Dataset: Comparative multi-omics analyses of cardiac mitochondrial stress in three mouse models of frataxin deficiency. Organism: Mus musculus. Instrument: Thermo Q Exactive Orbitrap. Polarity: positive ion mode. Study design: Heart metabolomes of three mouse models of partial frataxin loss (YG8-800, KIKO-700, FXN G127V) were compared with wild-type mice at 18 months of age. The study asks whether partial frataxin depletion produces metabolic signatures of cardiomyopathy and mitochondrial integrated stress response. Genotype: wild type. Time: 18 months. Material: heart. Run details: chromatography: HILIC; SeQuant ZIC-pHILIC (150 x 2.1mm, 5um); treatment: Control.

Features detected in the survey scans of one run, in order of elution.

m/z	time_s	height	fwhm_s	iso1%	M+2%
180.045	1113	5.0e4	22	-	-
450.018	1113	3.6e4	18	-	-
536.165	1113	3.6e4	88	-	-
273.960	1113	3.3e4	18	-	-
185.050	1113	3.2e4	21	-	-
127.039	1113	2.8e4	23	-	-
388.342	1114	3.9e5	112	-	-
391.284	1114	3.2e5	55	28	-
227.060	1114	3.1e5	29	9	-
204.045	1114	1.8e5	22	8	-
164.930	1114	1.6e5	30	-	-
198.001	1114	1.1e5	21	-	-
222.001	1114	8.3e4	30	-	-
262.907	1114	6.6e4	25	-	-
275.978	1114	6.4e4	21	-	-
215.016	1114	5.8e4	18	-	-
240.011	1114	5.7e4	27	-	-
227.925	1114	5.6e4	21	-	-
432.887	1114	5.1e4	12	-	-
187.029	1114	5.0e4	14	-	-
454.869	1114	5.0e4	16	-	-
374.903	1114	4.7e4	18	-	-
298.944	1114	4.7e4	16	-	-
508.003	1114	4.4e4	19	-	-
187.000	1114	4.4e4	26	-	-
351.937	1114	4.3e4	18	-	-
293.988	1114	3.8e4	22	-	-
246.055	1114	3.6e4	18	-	-
375.937	1114	3.4e4	16	-	-
220.967	1114	3.4e4	18	-	-
311.945	1114	3.2e4	19	-	-
346.982	1114	3.1e4	18	-	-
373.321	1114	3.0e4	46	-	-
331.944	1114	3.0e4	16	-	-
274.944	1114	3.0e4	19	-	-
182.009	1114	3.0e4	39	-	-
154.061	1119	1.0e5	5	-	-
233.915	1119	9.5e4	18	-	-
235.913	1119	8.6e4	18	-	-
124.081	1119	6.2e4	12	-	-
